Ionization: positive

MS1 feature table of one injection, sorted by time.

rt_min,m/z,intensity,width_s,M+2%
5.57,112.018,2.6e1,7,-
5.58,595.310,5.1e1,4,-
5.59,635.289,3.8e1,4,-
5.61,113.968,6.4e1,18,-
5.61,130.970,6.3e1,6,-
5.62,141.967,5.3e1,5,-
5.63,114.075,1.2e1,3,-
5.63,117.962,9.1e0,11,-
5.64,720.209,4.6e1,3,-
5.65,833.216,8.9e0,3,-
5.67,599.319,8.5e1,4,-
5.67,720.238,6.6e1,2,-
5.67,111.982,2.0e1,4,-
5.67,115.966,1.9e1,11,-
5.67,949.316,1.5e1,5,-
5.69,130.972,6.3e1,6,-
5.69,100.510,1.4e1,15,-
5.71,859.190,1.9e1,4,-
5.72,579.133,8.5e1,4,-
5.72,139.990,1.6e1,5,-
5.72,793.225,8.2e0,3,-
5.72,742.209,5.6e1,4,-
5.72,156.979,1.2e1,5,-
5.74,186.962,3.3e1,4,-
5.76,141.963,5.3e1,9,-
5.77,213.151,8.2e1,3,-
5.77,112.021,2.6e1,5,-
5.78,149.964,9.3e0,4,-
5.80,568.173,1.9e1,3,-
5.84,558.165,1.1e2,5,-
5.85,182.999,1.1e1,8,-
5.86,1048.117,3.0e1,5,-
5.87,925.215,5.3e1,5,-
5.87,112.019,3.3e1,5,-
5.90,1048.378,8.8e1,4,-
5.90,1476.364,1.6e1,4,-
5.91,128.954,6.3e1,11,-
5.91,121.035,2.9e1,4,-
5.91,1428.935,2.0e1,4,-
5.94,690.217,2.1e1,4,-
